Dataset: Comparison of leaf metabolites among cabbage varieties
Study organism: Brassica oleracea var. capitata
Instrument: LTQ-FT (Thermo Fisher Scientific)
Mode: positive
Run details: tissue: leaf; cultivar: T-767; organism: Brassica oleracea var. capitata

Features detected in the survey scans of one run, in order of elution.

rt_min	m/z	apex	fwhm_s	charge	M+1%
18.53	195.087	1.1e4	21	-	-
18.56	381.035	2.6e4	64	-	-
18.56	812.418	1.3e4	12	-	-
18.59	610.295	1.2e4	15	-	-
18.59	834.407	1.2e4	14	-	-
18.59	1104.704	7.2e3	12	-	-
18.59	469.339	7.1e3	12	-	-
18.59	376.021	5.8e3	40	-	-
18.66	143.118	1.3e4	17	-	-
18.66	810.452	6.0e3	13	-	-
18.69	249.206	2.2e4	33	-	-
18.69	1049.953	2.0e4	9	-	-
18.69	142.097	1.3e4	8	-	-
18.69	513.114	1.1e4	13	-	-
18.69	249.201	6.1e3	42	-	-
18.73	574.024	3.4e4	11	-	-
18.73	611.262	5.0e3	16	-	-
18.77	391.283	1.3e4	29	-	-
18.77	223.578	5.3e3	29	-	-
18.81	223.584	1.2e4	28	-	-
18.84	1147.756	1.5e4	47	-	-
18.84	223.587	7.9e3	28	-	-
18.88	1101.736	9.9e3	24	-	-
18.92	381.035	2.2e4	13	-	-
18.92	457.114	2.1e4	11	-	-
18.92	818.912	1.5e4	34	-	-
18.92	195.087	1.3e4	17	-	-
18.92	142.097	8.1e3	22	-	-
18.96	613.104	1.6e4	9	-	-
18.96	198.185	1.2e4	32	-	-
18.96	641.270	1.1e4	41	-	-
18.96	379.043	8.7e3	16	-	-
18.99	812.420	1.3e4	17	-	-
18.99	235.174	5.7e3	11	-	-
18.99	142.096	5.4e3	18	-	-
19.02	469.339	8.9e3	47	-	-
19.05	1123.595	6.5e3	13	-	-
19.09	874.297	3.1e4	9	-	-
19.09	381.035	2.2e4	13	-	-
19.09	612.289	8.1e3	15	-	-
19.14	382.029	2.2e4	17	-	-
19.17	224.185	1.7e4	13	-	-
19.17	811.875	7.0e3	21	-	-
19.20	309.997	1.3e4	36	-	-
19.20	195.087	9.9e3	14	-	-
19.24	432.280	2.7e4	10	-	-
19.24	381.035	2.0e4	14	-	-
19.24	612.209	1.1e4	11	-	-
19.24	810.955	9.0e3	22	-	-
19.24	207.159	6.9e3	15	-	-
19.27	570.218	1.9e4	7	-	-
19.30	225.075	3.4e4	8	-	-
19.30	223.585	1.3e4	42	-	-
19.30	143.118	1.2e4	20	-	-
19.30	223.586	1.0e4	18	-	-
19.30	811.902	9.8e3	55	-	-
19.33	790.261	2.4e4	8	-	-
19.33	249.206	1.7e4	24	-	-
19.37	773.248	3.6e4	10	-	-
19.37	1003.976	3.1e4	8	-	-
19.37	995.401	2.8e4	8	1	50
19.37	457.092	1.9e4	8	-	-
19.37	1125.683	1.9e4	18	-	-
19.37	382.029	1.4e4	14	-	-
19.37	225.073	1.1e4	8	-	-
19.40	612.207	1.8e4	61	-	-
19.40	1102.622	6.7e3	20	-	-
19.43	515.223	1.9e4	12	-	-
19.43	198.185	1.2e4	28	-	-
19.46	387.197	2.1e4	8	-	-
19.46	387.191	1.8e4	8	-	-
19.46	1121.730	1.4e4	29	-	-
19.46	195.087	1.4e4	22	-	-
19.46	324.207	1.2e4	59	-	-
19.50	381.035	2.4e4	17	-	-
19.62	294.263	1.2e4	22	-	-
19.62	142.097	1.1e4	31	-	-
19.65	811.876	7.0e3	23	-	-
19.68	382.029	1.7e4	22	-	-
19.72	810.452	7.1e3	33	-	-
19.75	381.035	2.7e4	53	-	-
19.75	224.185	1.9e4	29	-	-
19.75	610.295	9.2e3	13	-	-
19.79	322.092	1.2e4	13	-	-
19.84	266.234	4.5e3	15	-	-
19.87	541.281	1.7e4	29	-	-
19.91	249.206	2.1e4	51	-	-
19.94	143.118	1.2e4	35	-	-
19.94	1102.623	9.3e3	50	-	-
19.94	1104.701	8.6e3	15	-	-
19.94	378.017	6.2e3	46	-	-
19.98	224.012	1.1e4	31	-	-
20.06	198.185	1.5e4	31	-	-
20.06	469.339	6.8e3	62	-	-
20.06	235.173	6.3e3	31	-	-
20.10	834.408	8.3e3	26	-	-
20.13	1147.755	2.0e4	175	-	-
20.13	382.029	1.7e4	22	-	-
20.13	215.850	8.0e3	19	-	-
20.13	1120.651	7.5e3	30	-	-
20.13	609.233	5.2e3	15	-	-
20.17	380.022	1.8e4	165	-	-
20.17	380.037	1.1e4	29	-	-
20.17	811.878	8.5e3	44	-	-
20.20	339.107	3.0e4	9	-	-
20.20	470.356	2.5e4	138	-	-
20.20	611.265	5.6e3	8	-	-
20.23	224.185	1.6e4	21	-	-
20.23	195.087	1.5e4	35	-	-
20.23	236.114	1.1e4	22	-	-
20.29	610.210	1.8e4	63	-	-
20.29	539.623	1.6e4	26	-	-
20.29	199.029	1.3e4	100	-	-
20.29	294.263	1.3e4	70	-	-
20.29	811.901	1.2e4	23	-	-
20.29	142.097	1.1e4	24	-	-
20.29	610.305	9.2e3	77	-	-
20.32	607.264	8.1e3	25	-	-
20.35	726.359	9.3e3	35	-	-
20.35	1118.764	8.8e3	40	-	-
20.39	308.104	2.5e4	11	-	-
20.39	308.100	1.9e4	6	-	-
20.39	249.206	1.7e4	19	-	-
20.39	224.185	1.6e4	9	-	-
20.39	391.284	1.2e4	15	-	-
20.42	772.250	1.6e4	9	-	-
20.42	223.583	1.2e4	28	-	-
20.45	251.083	3.6e4	9	-	-
20.45	251.080	2.3e4	9	-	-
20.45	341.134	2.2e4	7	-	-
20.50	641.270	1.5e4	41	-	-
20.50	308.000	1.3e4	12	-	-
20.50	818.395	8.8e3	40	-	-
20.56	513.131	3.4e4	8	-	-
20.56	540.604	9.8e3	24	-	-
20.63	223.584	8.8e3	19	-	-
20.63	1102.740	7.5e3	20	-	-
20.66	143.118	1.4e4	22	-	-
20.66	810.452	1.1e4	37	-	-
20.75	142.097	1.0e4	45	-	-
20.75	1120.656	6.0e3	20	-	-
20.78	811.903	1.5e4	20	2	65
20.78	369.118	1.4e4	11	-	-
20.78	540.593	8.0e3	26	-	-
20.81	324.207	6.7e3	63	-	-
20.84	195.087	1.3e4	48	-	-
20.84	143.118	9.8e3	36	-	-
20.84	172.133	7.4e3	27	-	-
20.88	609.234	7.9e3	24	-	-
20.88	267.235	7.3e3	9	-	-
20.93	382.029	1.6e4	49	-	-
20.93	834.406	1.0e4	23	-	-
20.93	224.012	8.7e3	9	-	-
20.93	1123.601	5.4e3	12	-	-
20.96	381.035	2.7e4	27	-	-
20.96	224.185	2.2e4	14	-	-
20.99	541.280	1.4e4	62	-	-
20.99	495.114	1.4e4	16	-	-
20.99	198.185	1.3e4	12	-	-
20.99	810.952	6.4e3	27	-	-
21.02	249.206	1.9e4	45	-	-
21.02	540.927	6.1e3	40	-	-
21.05	199.029	1.2e4	27	-	-
21.05	223.585	1.2e4	68	-	-
21.05	143.118	1.1e4	14	-	-
21.05	223.582	7.3e3	28	-	-
21.08	1080.355	2.8e4	10	-	-
21.08	840.263	2.3e4	9	-	-
21.08	382.029	2.0e4	50	-	-
21.11	869.223	1.6e4	9	-	-
21.11	1140.654	9.3e3	51	-	-
21.16	380.038	1.5e4	17	-	-
21.16	493.116	7.5e3	39	-	-
21.23	540.604	9.1e3	11	-	-
21.23	239.212	8.1e3	37	-	-
21.27	308.000	1.3e4	28	-	-
21.30	198.185	9.3e3	16	-	-
21.30	1101.768	5.6e3	23	-	-
21.38	380.022	2.0e4	139	-	-
21.38	811.454	5.6e3	11	-	-
21.42	551.351	2.1e4	21	-	-
21.42	625.275	2.0e4	28	-	-
21.42	143.118	1.3e4	18	-	-
21.42	142.097	1.0e4	35	-	-
21.45	212.118	2.1e4	8	-	-
21.45	224.185	2.0e4	35	-	-
21.45	249.206	1.8e4	24	-	-
21.45	309.997	1.5e4	26	-	-
21.45	377.032	1.5e4	258	-	-
21.45	376.022	6.5e3	23	-	-
21.49	381.035	2.7e4	32	-	-
21.49	610.305	1.0e4	22	-	-
21.52	446.291	2.2e4	9	-	-
21.52	324.207	8.1e3	30	-	-
21.52	1102.623	7.0e3	15	-	-
21.55	391.284	8.4e3	47	-	-
21.55	378.017	6.4e3	19	-	-
21.60	811.877	1.2e4	72	-	-
21.60	811.439	9.2e3	24	-	-
21.63	294.264	1.3e4	26	-	-
